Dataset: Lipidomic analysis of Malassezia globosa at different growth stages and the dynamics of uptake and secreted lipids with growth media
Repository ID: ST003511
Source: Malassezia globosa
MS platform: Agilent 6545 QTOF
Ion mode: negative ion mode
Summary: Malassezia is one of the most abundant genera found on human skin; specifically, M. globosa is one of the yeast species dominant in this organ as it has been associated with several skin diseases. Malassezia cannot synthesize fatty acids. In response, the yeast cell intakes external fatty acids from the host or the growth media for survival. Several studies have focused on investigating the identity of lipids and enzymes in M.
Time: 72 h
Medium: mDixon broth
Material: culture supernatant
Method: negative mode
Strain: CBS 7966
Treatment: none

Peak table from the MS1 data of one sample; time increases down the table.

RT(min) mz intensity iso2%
24.57 317.107 1.4e3 -
24.57 278.053 1.1e3 -
24.57 299.202 1.0e3 -
24.57 297.154 1.0e3 -
24.57 263.058 9.2e2 -
24.57 215.056 8.9e2 -
24.57 275.057 1.9e3 -
24.57 272.985 1.8e3 -
24.57 404.102 1.5e3 -
24.57 230.051 1.4e3 -
24.57 304.107 1.4e3 -
24.57 251.055 1.0e3 -
24.57 1011.873 1.0e3 -
24.58 201.056 2.2e3 -
24.58 305.103 2.1e3 -
24.58 292.055 1.5e3 -
24.58 190.019 1.4e3 -
24.58 274.060 1.3e3 -
24.58 390.107 1.1e3 -
24.58 260.008 9.6e2 -
24.58 312.173 9.4e2 -
24.58 220.053 1.8e3 -
24.58 567.381 1.7e3 -
24.58 309.174 1.6e3 -
24.58 104.001 1.5e3 -
24.58 232.014 1.5e3 -
24.58 374.111 1.1e3 -
24.58 146.991 1.1e3 -
24.58 608.464 9.9e2 -
24.58 202.019 9.5e2 -
24.59 289.109 1.7e3 -
24.59 375.108 9.5e2 -
24.59 405.100 9.2e2 -
24.59 299.046 1.7e3 -
24.59 288.112 1.2e3 -
24.59 495.300 1.0e3 -
24.60 242.177 1.8e3 -
24.60 445.085 1.4e3 -
24.60 713.577 1.1e3 -
24.61 241.058 1.8e3 -
24.61 460.322 1.6e3 -
24.61 709.649 1.2e3 -
24.61 245.068 1.1e3 -
24.61 954.666 1.0e3 -
24.61 163.062 9.4e2 -
24.62 265.148 1.3e3 -
24.62 1750.414 1.3e3 -
24.62 390.103 9.6e2 -
24.62 225.026 1.8e3 -
24.62 510.319 1.4e3 -
24.62 475.312 1.0e3 -
24.63 460.331 1.1e3 -
24.63 531.319 1.0e3 -
24.63 489.317 1.8e3 -
24.63 431.033 9.7e2 -
24.63 271.988 9.2e2 -
24.64 299.028 1.3e3 -
24.64 136.891 1.3e3 -
24.64 294.181 1.1e3 -
24.64 419.320 9.2e2 -
24.64 461.313 2.0e3 -
24.64 501.362 2.0e3 -
24.64 461.330 1.9e3 -
24.64 175.004 1.6e3 -
24.64 485.317 1.2e3 -
24.64 493.340 1.0e3 -
24.65 413.310 1.8e3 -
24.66 412.312 1.1e3 -
24.66 503.323 9.7e2 -
24.66 206.014 1.0e3 -
24.67 189.022 1.1e3 -
24.67 443.300 9.7e2 -
24.67 129.021 1.2e3 -
24.67 123.011 9.5e2 -
24.68 261.004 1.4e3 -
24.69 204.017 2.0e3 -
24.69 203.000 1.9e3 -
24.69 303.055 1.9e3 -
24.69 200.060 1.6e3 -
24.69 472.386 9.1e2 -
24.69 315.077 1.5e3 -
24.69 375.108 9.5e2 -
24.70 117.000 2.0e3 -
24.71 147.009 2.2e3 -
24.71 166.042 1.7e3 -
24.71 726.647 1.3e3 -
24.71 163.003 9.9e2 -
24.71 404.102 1.3e3 -
24.72 471.382 2.3e3 -
24.72 381.233 1.6e3 -
24.72 235.024 9.7e2 -
24.72 239.077 9.1e2 -
24.73 415.318 2.2e3 -
24.73 551.255 9.1e2 -
24.73 132.867 1.8e3 -
24.74 415.309 1.9e3 -
24.74 669.580 1.0e3 -
24.74 373.065 1.3e3 -
24.74 500.364 9.7e2 -
24.75 134.865 1.7e3 -
24.75 414.309 1.1e3 -
24.75 479.288 9.5e2 -
24.76 391.102 1.2e3 -
24.76 444.321 1.1e3 -
24.76 461.330 1.4e3 -
24.77 172.064 1.6e3 -
24.77 102.005 1.2e3 -
24.77 161.063 9.6e2 -
24.77 288.112 1.1e3 -
24.77 405.099 9.2e2 -
24.77 205.067 8.9e2 -
24.78 173.061 1.9e3 -
24.78 289.108 1.4e3 -
24.78 230.050 1.0e3 -
24.78 305.104 2.0e3 -
24.78 274.060 1.6e3 -
24.79 132.996 1.5e3 -
24.79 275.059 1.0e3 -
24.79 312.174 8.9e2 -
24.79 218.993 1.6e3 -
24.81 118.996 9.1e2 -
24.82 455.290 8.9e2 -
24.82 416.324 1.1e3 -
24.82 593.132 1.1e3 -
24.83 418.324 9.0e2 -
24.84 444.353 1.0e3 -
24.84 260.008 1.1e3 -
24.86 304.107 1.2e3 -
24.86 205.014 2.3e3 -
24.87 305.104 1.7e3 -
24.87 146.012 1.5e3 -
24.88 255.234 1.0e3 -
24.88 725.644 1.7e3 -
24.88 241.145 9.6e2 -
24.89 486.314 2.2e3 -
24.89 294.183 1.1e3 -
24.89 458.305 9.4e2 -
24.90 176.005 1.0e3 -
24.90 234.027 9.9e2 -
24.91 263.057 1.0e3 -
24.92 316.948 9.6e2 -
24.92 276.058 2.1e3 -
24.92 129.005 1.4e3 -
24.92 203.016 1.0e3 -
24.93 1954.980 1.1e3 -
24.94 218.032 9.0e2 -
24.95 251.056 9.6e2 -
24.98 443.350 2.2e3 -
24.98 104.001 1.9e3 -
24.99 260.008 1.2e3 -
24.99 203.020 9.6e2 -
25.01 157.015 1.6e3 -
25.01 289.110 9.9e2 -
25.03 275.058 1.5e3 -
25.04 147.064 1.1e3 -
25.05 1647.985 1.1e3 -
25.05 136.891 9.4e2 -
25.06 202.019 1.2e3 -
25.06 136.863 1.0e3 -
25.07 161.063 1.5e3 -
25.07 206.057 1.4e3 -
25.10 170.833 1.1e3 -
25.10 308.042 1.1e3 -
25.10 247.061 9.2e2 -
25.11 173.061 1.7e3 -
25.11 123.012 9.1e2 -
25.12 129.004 1.5e3 -
25.14 172.064 1.3e3 -
25.15 154.973 8.9e2 -
25.17 203.016 1.0e3 -
25.18 415.319 1.4e3 -
25.19 271.988 9.9e2 -
25.23 202.002 1.2e3 -
25.24 261.005 1.0e3 -
25.26 255.234 9.7e2 -
25.27 175.004 1.1e3 -
25.27 114.005 2.0e3 -
25.29 180.973 1.2e3 -
25.30 190.004 1.1e3 -
25.32 132.014 1.9e3 -
25.33 112.006 1.1e3 -
25.34 128.001 1.5e3 -
25.34 102.006 1.0e3 -
25.37 161.063 1.1e3 -
25.37 274.060 1.2e3 -
25.38 275.057 1.3e3 -
25.39 177.001 1.5e3 -
25.39 131.052 1.2e3 -
25.40 161.006 1.0e3 -
25.43 292.058 9.4e2 -
25.45 167.038 9.2e2 -
25.46 180.973 1.4e3 -
25.47 216.054 1.2e3 -
25.48 119.052 1.5e3 -
25.48 1036.995 9.7e2 -
25.50 170.833 1.3e3 -
25.51 292.055 9.8e2 -
25.51 102.957 1.4e3 -
25.52 358.983 1.0e3 -
25.53 303.055 1.1e3 -
25.53 161.008 1.0e3 -
25.55 357.986 1.0e3 -
25.56 415.320 1.4e3 -
25.60 157.014 1.3e3 -
25.60 225.027 1.0e3 -
25.64 131.052 1.0e3 -
25.65 134.894 1.6e3 -
25.66 165.001 1.3e3 -
25.66 114.005 1.2e3 -
25.69 161.063 1.2e3 -
25.69 217.056 1.1e3 -
25.71 955.971 1.7e3 -
25.72 102.061 1.0e3 -
25.73 305.102 9.4e2 -
25.73 190.004 9.0e2 -
25.73 172.830 8.9e2 -
25.76 233.008 9.2e2 -
25.76 314.079 1.7e3 -
25.77 415.316 1.5e3 -
25.79 415.307 1.3e3 -
25.83 175.004 1.5e3 -
25.83 224.029 1.2e3 -
25.84 169.834 1.1e3 -
25.84 102.957 1.1e3 -
25.85 298.047 8.9e2 -
25.85 315.078 1.2e3 -
25.86 233.009 1.5e3 -
25.86 102.061 1.1e3 -
25.87 104.953 9.2e2 -
25.89 172.830 1.3e3 -
25.90 415.318 9.4e2 -
25.90 107.013 9.1e2 -
25.91 180.973 1.1e3 -
25.92 415.311 1.3e3 -
25.92 1647.986 9.5e2 -
25.94 216.053 9.7e2 -
25.94 158.975 9.4e2 -
25.94 173.061 9.3e2 -
25.97 190.019 9.7e2 -
25.97 217.996 9.4e2 -
25.97 203.001 9.1e2 -
25.97 161.006 8.9e2 -
25.97 171.831 9.8e2 -
25.99 201.056 1.1e3 -
25.99 146.012 1.0e3 -
25.99 113.003 1.5e3 -
26.01 117.000 1.1e3 -
26.03 472.314 1.1e3 -
26.04 190.004 9.9e2 -
26.06 128.002 1.6e3 -
26.08 129.003 1.1e3 -
26.08 143.901 1.0e3 -
26.09 217.055 1.0e3 -
26.09 416.320 8.9e2 -
26.10 240.061 1.8e3 -
26.12 139.007 1.6e3 -
26.12 104.001 1.4e3 -
26.12 149.009 1.3e3 -
26.16 129.000 1.4e3 -
26.17 133.010 2.0e3 -
26.17 415.307 1.3e3 -
26.19 166.042 1.1e3 -
26.19 128.998 1.4e3 -
26.19 218.993 1.1e3 -
26.19 200.059 9.8e2 -
26.20 157.015 1.2e3 -
26.20 415.322 9.2e2 -
26.22 454.295 9.2e2 -
26.24 119.052 1.3e3 -
26.25 134.865 1.9e3 -
26.25 146.012 1.0e3 -
26.25 167.836 9.8e2 -
26.26 102.005 1.1e3 -
26.26 129.003 2.1e3 -
26.26 180.973 1.1e3 -
26.27 132.867 2.2e3 -
26.28 444.321 9.2e2 -
26.29 384.251 1.2e3 -
26.30 217.056 1.2e3 -
26.30 510.319 1.1e3 -
26.31 415.313 1.8e3 -
26.31 136.863 1.5e3 -
26.32 509.318 2.0e3 -
26.33 429.268 1.4e3 -
26.33 169.834 1.3e3 -
26.36 444.354 9.2e2 -
26.36 415.309 1.3e3 -
26.38 255.233 1.1e3 -
26.38 416.326 9.9e2 -
26.38 315.077 9.9e2 -
26.42 129.976 9.8e2 -
26.43 112.007 9.2e2 -
26.43 114.005 1.5e3 -
26.44 175.004 1.3e3 -
26.45 457.300 1.9e3 -
26.46 272.984 1.4e3 -
26.46 284.269 1.0e3 -
26.47 113.003 1.2e3 -
26.47 265.052 1.3e3 -
26.48 314.080 1.4e3 -
26.48 149.009 1.4e3 -
26.49 566.382 1.7e3 -
26.49 567.381 1.1e3 -
26.51 725.643 1.2e3 -
26.51 241.057 1.0e3 -
26.52 747.618 9.0e2 -
26.53 452.923 1.2e3 -
26.55 104.954 9.7e2 -
26.56 129.003 9.6e2 -
26.56 104.021 1.7e3 -
26.56 242.177 1.1e3 -
26.61 272.987 1.0e3 -
26.62 384.935 1.4e3 -
26.62 128.998 1.8e3 -
26.62 203.000 1.1e3 -
26.63 128.001 1.4e3 -
26.63 177.001 1.4e3 -
26.63 241.057 9.0e2 -
26.65 131.052 9.0e2 -
26.66 102.005 9.4e2 -
26.66 460.316 1.0e3 -
26.66 297.244 9.4e2 -
26.67 275.057 9.4e2 -
26.69 416.323 1.0e3 -
26.70 113.003 1.4e3 -
26.71 762.603 1.3e3 -
26.72 157.015 1.1e3 -
26.73 169.834 9.6e2 -
26.74 443.351 2.2e3 -
26.75 489.312 1.2e3 -
26.75 206.056 9.9e2 -
26.76 358.983 1.2e3 -
26.77 446.320 1.9e3 -
26.77 104.021 1.4e3 -
26.77 165.001 1.0e3 -
26.78 412.312 9.6e2 -
26.78 172.830 8.9e2 -
26.79 128.001 1.4e3 -
26.79 520.910 1.4e3 -
26.80 180.973 1.4e3 -
26.80 157.013 8.9e2 -
26.80 429.269 1.3e3 -
26.80 414.328 9.3e2 -
26.81 414.311 1.3e3 -
26.81 217.054 8.9e2 -
26.82 413.309 1.6e3 -
26.82 1175.778 1.3e3 -
26.82 454.292 1.3e3 -
26.82 657.395 1.2e3 -
26.82 416.324 1.5e3 -
26.83 316.948 2.1e3 -
26.83 461.330 1.6e3 -
26.83 501.362 1.7e3 -
26.83 747.619 1.1e3 -
26.83 170.832 1.0e3 -
26.84 399.313 1.3e3 -
26.84 500.365 1.2e3 -
26.84 471.334 9.3e2 -
26.85 444.322 1.2e3 -
26.85 381.233 1.1e3 -
26.85 239.096 8.9e2 -
26.86 593.132 1.3e3 -
26.87 472.316 1.9e3 -
26.88 474.315 1.8e3 -
26.88 448.316 1.1e3 -
26.88 112.007 9.7e2 -
26.89 326.189 9.9e2 -
26.89 134.895 2.2e3 -
26.89 756.628 1.7e3 -
26.89 257.937 9.4e2 -
26.90 447.314 2.1e3 -
26.91 415.322 1.9e3 -
26.91 337.206 1.6e3 -
26.91 139.007 1.6e3 -
26.92 297.155 9.0e2 -
26.92 443.320 1.1e3 -
26.93 573.309 1.1e3 -
26.93 559.314 1.1e3 -
26.94 162.007 9.8e2 -
26.94 255.234 9.7e2 -
26.95 309.174 1.0e3 -
26.96 160.008 9.4e2 -
26.97 189.022 9.9e2 -
26.97 399.312 9.5e2 -
26.98 415.322 1.6e3 -
26.99 102.005 1.3e3 -
26.99 158.975 1.3e3 -
26.99 186.956 1.2e3 -
26.99 769.622 1.4e3 -
26.99 444.322 1.1e3 -
27.00 142.925 1.5e3 -
27.00 265.148 1.2e3 -
27.00 559.328 1.2e3 -
27.01 825.630 2.0e3 -
27.01 415.317 1.5e3 -
27.01 824.631 1.4e3 -
27.02 557.369 1.5e3 -
27.02 533.315 9.8e2 -
27.02 147.064 1.2e3 -
27.03 430.306 1.2e3 -
